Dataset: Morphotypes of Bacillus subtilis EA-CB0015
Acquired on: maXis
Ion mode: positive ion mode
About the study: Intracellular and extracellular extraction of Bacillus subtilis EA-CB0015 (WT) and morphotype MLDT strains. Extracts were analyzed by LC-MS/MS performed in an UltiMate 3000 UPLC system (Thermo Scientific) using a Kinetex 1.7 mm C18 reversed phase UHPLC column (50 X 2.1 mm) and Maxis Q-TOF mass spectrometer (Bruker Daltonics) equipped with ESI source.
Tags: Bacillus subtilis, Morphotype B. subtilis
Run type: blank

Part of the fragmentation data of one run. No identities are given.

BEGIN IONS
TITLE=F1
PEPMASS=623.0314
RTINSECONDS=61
331.954 14
393.971 36
413.976 18
415.975 14
455.987 24
475.993 31
477.988 40
540.007 100
558.016 31
623.037 46
END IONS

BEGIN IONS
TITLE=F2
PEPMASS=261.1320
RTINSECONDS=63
132.082 19
136.076 12
144.085 12
146.062 23
159.093 24
170.060 28
175.092 21
188.071 27
203.080 21
261.132 100
END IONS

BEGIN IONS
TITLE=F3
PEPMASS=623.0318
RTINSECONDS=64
393.970 17
413.977 14
415.973 14
455.988 16
475.994 19
477.988 37
540.006 100
541.010 11
558.016 29
623.032 95
END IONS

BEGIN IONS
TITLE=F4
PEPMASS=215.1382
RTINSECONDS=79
130.067 12
143.052 5
143.079 5
144.082 100
146.061 6
153.051 15
155.060 6
169.074 8
171.095 5
192.956 6
END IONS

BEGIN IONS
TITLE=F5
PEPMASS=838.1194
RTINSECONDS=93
144.082 23
145.087 4
217.098 25
217.159 3
218.102 4
540.000 3
622.029 100
623.032 10
624.031 3
644.013 8
END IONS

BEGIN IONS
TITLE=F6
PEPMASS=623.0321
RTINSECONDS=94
331.953 11
393.970 22
413.976 15
415.971 14
455.987 21
475.993 22
477.988 42
540.006 100
558.017 36
623.032 90
END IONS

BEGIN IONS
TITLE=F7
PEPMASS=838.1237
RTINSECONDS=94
144.082 37
193.057 4
215.140 10
217.101 24
529.947 4
622.025 100
623.033 20
624.039 4
644.006 13
676.742 4
END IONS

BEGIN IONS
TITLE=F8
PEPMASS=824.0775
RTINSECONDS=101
187.115 6
188.073 7
202.084 26
203.053 100
204.044 8
454.045 6
459.161 7
622.032 15
644.015 67
645.008 8
END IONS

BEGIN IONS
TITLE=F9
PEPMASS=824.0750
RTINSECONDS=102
152.053 6
188.068 6
202.083 24
203.053 100
253.155 7
258.108 6
344.163 6
446.184 8
623.034 6
644.007 52
END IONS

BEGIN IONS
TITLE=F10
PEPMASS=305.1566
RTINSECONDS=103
103.061 2
118.068 3
144.080 3
146.061 9
159.092 4
188.071 31
189.066 5
195.087 3
205.090 3
305.157 100
END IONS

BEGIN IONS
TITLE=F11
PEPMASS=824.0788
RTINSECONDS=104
188.066 6
202.082 6
203.053 100
204.060 10
622.018 8
622.053 8
631.441 5
644.011 40
645.023 11
714.677 6
END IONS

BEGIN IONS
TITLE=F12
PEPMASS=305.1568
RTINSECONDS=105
127.089 2
129.104 2
130.067 3
144.080 4
146.061 8
157.099 2
159.097 4
188.072 29
189.078 5
305.156 100
END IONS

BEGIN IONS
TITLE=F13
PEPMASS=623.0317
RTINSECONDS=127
331.953 16
393.970 26
413.977 16
415.972 16
455.986 22
475.992 25
477.989 45
540.005 100
558.016 37
623.031 95
END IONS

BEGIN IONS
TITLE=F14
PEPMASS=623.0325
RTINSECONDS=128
331.954 13
393.971 22
413.977 15
415.972 14
455.988 20
475.993 23
477.989 37
540.006 100
558.018 31
623.033 90
END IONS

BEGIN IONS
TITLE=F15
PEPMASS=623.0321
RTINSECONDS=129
331.953 14
393.971 28
413.977 15
415.972 17
455.987 20
475.994 27
477.990 41
540.007 100
558.016 35
623.032 93
END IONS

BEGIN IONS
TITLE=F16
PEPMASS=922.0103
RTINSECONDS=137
300.125 2
301.076 10
302.072 5
507.209 2
578.236 2
622.044 2
658.206 2
677.963 2
908.373 2
922.012 100
END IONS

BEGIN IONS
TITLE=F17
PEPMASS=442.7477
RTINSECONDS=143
183.148 39
201.124 31
215.142 69
217.120 27
229.152 46
244.162 24
292.203 100
328.192 95
328.698 22
442.748 66
END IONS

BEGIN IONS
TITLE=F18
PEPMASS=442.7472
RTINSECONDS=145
183.075 17
185.168 16
197.145 20
201.123 34
215.142 100
229.154 70
231.099 17
292.198 26
328.195 33
442.742 21
END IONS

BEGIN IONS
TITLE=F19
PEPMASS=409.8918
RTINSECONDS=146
129.103 42
201.125 27
203.102 29
213.124 26
215.139 36
216.139 31
217.084 25
313.187 24
321.124 28
365.149 100
END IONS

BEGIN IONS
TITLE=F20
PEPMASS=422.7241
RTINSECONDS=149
129.103 84
199.109 100
213.090 52
213.125 49
227.104 88
230.114 52
257.160 42
258.147 64
328.147 44
376.217 51
END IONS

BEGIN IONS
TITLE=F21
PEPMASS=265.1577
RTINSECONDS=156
116.073 33
120.083 100
129.104 48
136.077 24
143.119 18
159.090 14
166.087 22
173.092 16
229.156 16
244.169 21
END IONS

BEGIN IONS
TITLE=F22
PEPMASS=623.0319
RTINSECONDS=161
393.971 17
413.976 14
415.972 13
455.987 17
475.993 23
477.988 38
540.005 99
541.008 14
558.016 33
623.032 100
END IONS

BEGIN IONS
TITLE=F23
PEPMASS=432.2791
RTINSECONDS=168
120.079 15
129.103 14
133.087 100
141.103 14
177.113 47
221.139 15
229.156 12
263.138 24
264.141 11
415.247 16
END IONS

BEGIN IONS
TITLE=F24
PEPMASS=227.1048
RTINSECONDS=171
145.019 18
161.067 42
163.030 45
181.038 47
183.078 57
189.045 37
205.093 37
207.054 100
225.067 36
227.105 52
END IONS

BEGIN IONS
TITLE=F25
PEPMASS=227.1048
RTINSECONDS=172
161.066 21
163.028 37
181.038 45
183.079 27
189.042 15
205.091 24
207.055 100
208.058 13
225.065 15
227.108 21
END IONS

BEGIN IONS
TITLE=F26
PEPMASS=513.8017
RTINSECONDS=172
129.103 55
169.133 40
171.114 68
173.130 41
185.165 37
229.155 90
254.149 64
272.160 100
325.224 39
460.250 43
END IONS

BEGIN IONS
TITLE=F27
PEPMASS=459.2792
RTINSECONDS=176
129.102 19
133.087 68
136.076 41
177.113 32
178.086 61
195.115 23
201.124 20
229.156 100
230.155 16
263.141 31
END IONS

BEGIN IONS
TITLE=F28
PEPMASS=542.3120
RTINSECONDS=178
143.119 82
169.132 24
171.114 32
197.127 19
197.165 28
228.136 22
311.171 32
329.182 20
410.243 29
497.225 100
END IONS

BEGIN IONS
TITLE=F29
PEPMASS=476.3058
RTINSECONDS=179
120.083 10
129.104 6
133.087 52
177.112 16
185.094 17
187.105 10
217.138 7
263.138 100
264.141 7
459.278 7
END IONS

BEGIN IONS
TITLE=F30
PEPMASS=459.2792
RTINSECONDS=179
98.063 18
129.102 29
133.085 100
134.093 23
136.079 38
177.109 32
183.151 30
185.093 18
229.155 78
245.115 43
END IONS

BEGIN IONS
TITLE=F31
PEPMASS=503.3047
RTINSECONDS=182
110.075 12
129.102 16
133.087 100
143.118 11
177.112 22
186.119 10
188.071 11
226.154 10
229.152 11
263.141 19
END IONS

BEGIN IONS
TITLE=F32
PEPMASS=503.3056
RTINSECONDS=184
129.102 48
130.103 11
133.089 70
170.060 19
175.121 12
177.114 14
183.156 18
197.167 15
231.107 11
263.139 100
END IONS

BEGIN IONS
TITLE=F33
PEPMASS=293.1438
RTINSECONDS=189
181.039 19
189.042 21
196.090 19
207.052 39
233.071 27
251.079 100
252.081 15
271.132 18
277.096 67
293.143 82
END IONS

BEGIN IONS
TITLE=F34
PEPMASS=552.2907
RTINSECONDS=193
120.082 37
183.149 28
187.108 40
204.135 49
215.104 38
235.106 28
262.119 29
319.161 45
326.170 26
529.296 100
END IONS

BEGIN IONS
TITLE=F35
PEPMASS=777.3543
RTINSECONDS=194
202.083 26
203.067 18
220.095 85
284.139 22
346.134 25
364.156 18
512.213 26
550.223 20
647.278 100
648.284 39
END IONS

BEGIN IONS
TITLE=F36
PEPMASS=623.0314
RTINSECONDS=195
331.954 12
393.970 24
413.975 15
415.973 17
455.987 22
475.993 25
477.989 40
540.005 100
558.017 34
623.031 93
END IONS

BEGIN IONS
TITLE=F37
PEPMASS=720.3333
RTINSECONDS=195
145.060 25
193.082 25
256.145 40
284.138 53
341.159 41
428.194 25
512.208 20
515.225 18
533.237 100
534.237 31
END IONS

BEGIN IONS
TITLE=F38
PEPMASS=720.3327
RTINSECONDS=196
193.082 23
214.082 18
250.104 20
256.144 47
284.139 63
341.159 42
428.193 21
512.208 21
533.235 100
534.237 32
END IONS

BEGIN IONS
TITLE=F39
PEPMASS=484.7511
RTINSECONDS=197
120.083 28
129.105 14
183.125 18
188.071 35
205.096 22
272.137 37
273.136 16
302.148 100
303.155 23
440.222 16
END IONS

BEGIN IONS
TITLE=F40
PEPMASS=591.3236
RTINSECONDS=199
128.109 22
203.103 100
204.103 17
212.130 19
213.128 6
230.138 14
241.192 29
248.150 38
269.186 10
325.211 8
END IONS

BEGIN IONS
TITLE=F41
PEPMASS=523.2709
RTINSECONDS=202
110.077 5
115.092 3
129.103 6
156.073 4
159.093 5
167.085 3
189.080 4
229.160 5
311.065 4
523.272 100
END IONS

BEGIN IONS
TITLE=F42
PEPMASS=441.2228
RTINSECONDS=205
128.108 100
129.109 7
164.108 8
166.089 9
208.097 14
229.153 6
230.138 25
279.171 8
321.179 13
357.185 9
END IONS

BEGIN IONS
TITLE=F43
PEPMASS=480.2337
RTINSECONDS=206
128.107 100
130.067 14
188.071 93
189.073 12
205.097 38
225.174 11
230.140 35
239.138 12
247.105 14
360.190 11
END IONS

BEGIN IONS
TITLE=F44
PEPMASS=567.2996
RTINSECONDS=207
121.079 5
159.096 6
187.109 5
201.121 5
211.146 6
213.135 4
229.156 5
263.139 9
507.287 4
567.299 100
END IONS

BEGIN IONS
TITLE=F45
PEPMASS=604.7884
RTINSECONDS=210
183.147 5
188.071 11
205.098 16
211.144 5
302.109 5
302.151 100
303.154 18
304.151 7
495.190 5
512.211 14
END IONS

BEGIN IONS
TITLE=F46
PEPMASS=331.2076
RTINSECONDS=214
109.065 4
144.081 9
169.080 4
170.061 4
176.067 4
201.084 4
233.099 6
312.114 7
329.192 17
331.210 100
END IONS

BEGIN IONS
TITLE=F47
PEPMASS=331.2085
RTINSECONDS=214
104.063 4
115.043 3
146.068 3
160.076 4
166.091 3
183.117 3
216.057 6
312.105 6
329.195 17
331.210 100
END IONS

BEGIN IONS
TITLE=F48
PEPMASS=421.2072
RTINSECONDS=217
129.066 4
129.101 5
172.138 5
213.093 6
243.086 100
244.091 21
284.047 5
339.165 4
378.150 74
379.163 11
END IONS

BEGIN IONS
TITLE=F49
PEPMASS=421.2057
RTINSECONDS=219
184.035 4
195.078 4
204.121 4
225.099 4
234.074 4
243.088 100
244.094 35
245.100 6
378.153 83
379.159 16
END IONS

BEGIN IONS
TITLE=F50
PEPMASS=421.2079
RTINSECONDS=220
120.081 21
129.108 11
138.057 9
243.089 100
244.094 29
245.093 9
257.094 10
257.119 9
378.152 83
379.170 12
END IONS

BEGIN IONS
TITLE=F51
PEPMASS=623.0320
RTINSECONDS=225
331.955 13
393.971 21
413.977 14
415.974 13
455.987 20
475.993 23
477.990 38
540.007 100
558.016 34
623.032 87
END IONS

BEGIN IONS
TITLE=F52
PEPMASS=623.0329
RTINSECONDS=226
393.970 21
413.977 16
415.973 13
455.987 20
475.994 24
477.989 40
540.006 100
541.007 13
558.017 34
623.033 90
END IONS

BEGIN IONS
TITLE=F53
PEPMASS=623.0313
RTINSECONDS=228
331.954 11
393.971 23
413.976 16
415.973 15
455.987 21
475.994 25
477.990 43
540.006 100
558.016 33
623.032 91
END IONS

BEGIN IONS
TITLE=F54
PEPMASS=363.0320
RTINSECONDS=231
128.054 7
168.039 7
241.066 7
249.123 10
314.069 7
325.056 18
327.056 7
354.048 8
361.037 71
363.029 100
END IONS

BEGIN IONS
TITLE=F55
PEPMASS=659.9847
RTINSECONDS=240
133.085 8
169.122 36
177.111 11
187.133 100
197.082 7
211.100 7
255.051 7
556.374 7
602.034 13
614.237 7
END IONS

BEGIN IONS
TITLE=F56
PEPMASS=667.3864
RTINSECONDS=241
162.054 5
226.106 6
322.170 5
540.000 6
602.025 6
622.030 59
623.036 7
627.199 5
665.356 5
667.391 100
END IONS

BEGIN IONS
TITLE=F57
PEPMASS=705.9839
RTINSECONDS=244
168.105 7
187.138 21
226.138 7
229.153 7
327.206 7
531.171 15
602.044 7
644.014 100
645.002 10
705.984 15
END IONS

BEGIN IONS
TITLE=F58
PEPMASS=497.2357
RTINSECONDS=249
111.075 8
134.061 7
143.035 8
170.928 7
172.130 12
184.119 7
242.987 7
320.288 8
351.188 7
497.234 100
END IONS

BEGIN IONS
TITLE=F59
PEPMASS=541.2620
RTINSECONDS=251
149.063 4
150.068 4
193.094 4
238.092 4
259.041 4
272.940 5
318.188 4
384.877 4
441.101 5
541.263 100
END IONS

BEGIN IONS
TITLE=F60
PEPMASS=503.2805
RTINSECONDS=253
120.024 5
199.132 5
267.167 8
277.994 5
307.084 6
331.030 7
333.188 5
349.106 5
404.749 5
503.283 100
END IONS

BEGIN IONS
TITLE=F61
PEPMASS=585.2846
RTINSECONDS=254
97.072 5
185.115 9
229.154 7
243.158 7
349.968 5
393.975 6
455.996 5
464.249 5
558.011 22
585.287 100
END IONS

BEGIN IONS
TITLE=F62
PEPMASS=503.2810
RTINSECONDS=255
126.094 6
190.996 6
231.154 5
241.017 6
250.071 6
250.232 6
287.037 6
341.045 5
459.098 5
503.282 100
END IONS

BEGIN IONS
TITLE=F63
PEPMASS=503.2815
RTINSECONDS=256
123.082 8
124.093 4
199.134 9
254.053 4
262.973 4
302.087 4
307.143 4
391.102 4
417.008 4
503.283 100
END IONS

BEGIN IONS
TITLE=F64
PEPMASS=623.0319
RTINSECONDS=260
393.971 23
413.975 16
415.971 15
455.987 18
475.993 23
477.989 40
540.005 99
541.010 12
558.015 31
623.032 100
END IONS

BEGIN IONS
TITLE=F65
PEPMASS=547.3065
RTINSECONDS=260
167.072 7
178.091 6
199.138 15
229.160 10
273.038 6
286.943 7
310.974 6
361.122 6
497.117 7
547.307 100
END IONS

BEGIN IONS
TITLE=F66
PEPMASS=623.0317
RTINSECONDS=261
393.970 23
413.976 15
415.972 13
455.987 19
475.993 22
477.989 38
540.006 100
541.008 12
558.017 33
623.032 95
END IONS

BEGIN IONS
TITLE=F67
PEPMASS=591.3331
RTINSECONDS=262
179.120 6
186.114 7
199.135 18
213.068 6
266.155 5
348.146 5
360.126 6
385.144 6
518.075 5
591.326 100
END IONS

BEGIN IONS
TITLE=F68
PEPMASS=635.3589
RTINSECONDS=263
164.148 3
199.129 11
201.148 3
248.998 4
296.824 3
387.202 5
559.019 4
622.022 8
633.356 3
635.360 100
END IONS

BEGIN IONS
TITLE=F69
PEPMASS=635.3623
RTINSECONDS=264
129.101 3
156.083 4
161.060 3
183.137 4
199.133 22
229.077 3
286.104 3
409.169 3
457.124 3
635.361 100
END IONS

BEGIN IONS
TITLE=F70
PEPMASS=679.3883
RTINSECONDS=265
102.058 3
199.136 8
243.158 3
277.132 4
365.156 3
377.003 3
396.902 3
622.019 10
654.332 3
679.388 100
END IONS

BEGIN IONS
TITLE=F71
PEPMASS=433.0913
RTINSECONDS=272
171.069 3
180.042 3
201.132 3
203.115 3
231.046 3
263.005 3
275.012 3
397.113 7
399.107 5
433.091 100
END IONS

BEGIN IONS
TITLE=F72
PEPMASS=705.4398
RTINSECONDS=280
133.085 7
173.091 4
213.183 5
277.208 4
387.204 5
431.159 4
602.024 9
644.003 15
703.405 9
705.436 100
END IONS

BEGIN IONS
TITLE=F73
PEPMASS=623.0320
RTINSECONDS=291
331.953 14
393.970 23
413.976 14
415.971 14
455.987 19
475.994 23
477.989 40
540.006 100
558.017 33
623.032 92
END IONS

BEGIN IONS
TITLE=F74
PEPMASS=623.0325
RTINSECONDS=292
393.969 20
413.979 14
415.973 13
455.987 19
475.994 22
477.989 38
540.005 98
541.009 11
558.018 31
623.033 100
END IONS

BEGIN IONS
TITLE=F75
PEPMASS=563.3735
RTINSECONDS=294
137.093 1
199.094 1
225.007 1
231.256 2
251.137 1
303.104 1
307.160 1
340.080 1
340.281 2
563.376 100
END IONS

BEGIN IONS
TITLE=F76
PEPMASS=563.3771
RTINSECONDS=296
100.114 2
119.094 2
121.097 2
173.004 2
255.019 2
261.063 2
278.974 2
447.302 2
451.113 1
563.375 100
END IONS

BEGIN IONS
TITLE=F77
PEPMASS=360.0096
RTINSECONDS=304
102.092 11
117.998 9
129.108 7
132.107 9
146.119 23
176.091 8
187.106 8
256.266 67
300.290 100
301.298 8
END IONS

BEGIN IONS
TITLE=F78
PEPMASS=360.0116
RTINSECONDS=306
95.089 10
170.047 6
194.144 6
198.107 6
212.238 100
213.244 8
256.265 51
300.289 56
301.284 6
343.248 6
END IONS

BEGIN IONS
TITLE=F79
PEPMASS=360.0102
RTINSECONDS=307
146.120 22
212.241 69
238.154 23
238.249 16
256.266 54
257.268 23
258.079 19
276.954 16
300.294 100
315.116 18
END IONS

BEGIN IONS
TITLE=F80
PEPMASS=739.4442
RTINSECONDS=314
133.089 5
171.141 11
172.140 8
211.134 4
217.029 3
265.184 3
324.256 3
737.376 4
737.444 4
739.444 100
END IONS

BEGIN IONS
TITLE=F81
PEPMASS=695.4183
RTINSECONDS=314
171.135 12
182.118 6
208.136 6
268.987 5
305.242 7
333.212 11
353.228 5
532.344 6
622.029 14
695.423 100
END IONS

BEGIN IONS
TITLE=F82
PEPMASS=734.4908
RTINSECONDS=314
171.138 100
172.141 8
219.131 5
319.215 5
395.959 5
553.095 5
604.327 4
622.043 5
731.480 9
732.482 9
END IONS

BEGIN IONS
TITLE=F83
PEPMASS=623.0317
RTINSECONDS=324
331.952 13
393.970 21
413.975 14
455.986 22
475.992 22
477.988 40
540.006 100
541.007 12
558.016 36
623.032 97
END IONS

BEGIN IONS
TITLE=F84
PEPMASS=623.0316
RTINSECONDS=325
393.968 22
413.977 17
415.971 17
455.988 20
475.992 23
477.989 43
540.006 99
541.007 14
558.016 33
623.031 100
END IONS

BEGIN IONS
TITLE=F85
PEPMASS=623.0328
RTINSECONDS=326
393.970 23
413.976 14
415.973 15
455.988 19
475.993 25
477.989 39
540.006 99
541.010 11
558.017 32
623.031 100
END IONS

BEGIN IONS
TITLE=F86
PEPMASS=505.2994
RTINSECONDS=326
207.050 6
333.183 5
349.183 100
350.184 23
351.181 10
359.379 5
391.138 5
393.142 5
393.181 12
505.297 61
END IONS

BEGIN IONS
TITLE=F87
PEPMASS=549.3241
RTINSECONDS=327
239.155 3
393.209 100
394.211 20
395.215 5
549.323 65
END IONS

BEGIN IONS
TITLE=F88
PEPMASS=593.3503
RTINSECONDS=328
130.070 5
197.084 6
199.136 5
311.124 17
339.252 4
419.231 8
437.236 100
438.236 26
439.234 11
593.350 97
END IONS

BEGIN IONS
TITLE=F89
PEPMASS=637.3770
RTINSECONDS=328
121.068 3
199.134 6
239.162 5
311.259 6
323.250 4
335.227 3
481.193 5
481.262 65
482.263 17
637.377 100
END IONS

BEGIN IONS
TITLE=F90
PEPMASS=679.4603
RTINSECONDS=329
165.133 2
177.108 3
223.112 2
335.224 2
427.178 2
525.236 2
525.289 4
622.019 4
677.402 5
679.461 100
END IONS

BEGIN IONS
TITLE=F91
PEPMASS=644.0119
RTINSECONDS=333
182.089 37
185.084 37
199.136 100
263.077 37
343.126 34
381.125 40
443.162 38
453.964 35
601.990 35
602.047 76
END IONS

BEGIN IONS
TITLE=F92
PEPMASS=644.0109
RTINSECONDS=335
149.131 36
163.114 31
199.142 50
295.139 53
419.179 31
449.260 33
473.265 41
529.307 56
602.030 100
644.016 48
END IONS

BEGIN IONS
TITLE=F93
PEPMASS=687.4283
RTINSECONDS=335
139.114 4
185.119 5
199.134 8
323.258 12
383.127 5
437.196 11
438.177 5
684.401 6
685.412 14
687.430 100
END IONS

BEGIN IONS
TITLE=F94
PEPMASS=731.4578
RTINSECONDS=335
115.959 3
135.117 3
199.139 4
281.189 4
323.141 3
323.257 18
437.203 8
591.337 3
729.440 11
731.459 100
END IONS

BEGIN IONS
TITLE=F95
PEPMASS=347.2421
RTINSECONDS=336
95.088 20
102.087 7
109.102 16
123.114 10
129.053 25
183.181 8
201.186 8
240.270 7
284.296 100
285.295 25
END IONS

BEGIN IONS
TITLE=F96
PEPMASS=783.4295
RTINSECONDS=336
295.133 3
331.032 6
367.161 3
369.167 4
369.224 22
370.233 7
371.231 3
437.193 100
438.198 31
780.474 3
END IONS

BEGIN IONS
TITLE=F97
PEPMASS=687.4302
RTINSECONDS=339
199.136 6
253.214 3
323.260 5
339.246 3
340.257 2
369.233 10
437.196 3
685.353 2
685.410 8
687.434 100
END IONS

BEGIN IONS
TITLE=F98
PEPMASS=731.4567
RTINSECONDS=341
203.027 4
253.209 4
275.153 5
305.234 4
347.228 6
369.233 14
385.172 5
386.240 6
729.435 9
731.458 100
END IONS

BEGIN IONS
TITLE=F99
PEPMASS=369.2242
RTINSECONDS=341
111.082 5
147.112 5
149.009 6
213.144 5
270.967 5
307.961 5
313.944 5
328.943 6
355.958 5
369.224 100
END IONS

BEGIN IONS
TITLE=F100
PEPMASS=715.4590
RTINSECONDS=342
131.091 4
133.086 4
321.245 4
331.193 4
367.197 4
369.224 100
370.235 23
371.232 12
713.355 5
713.445 13
END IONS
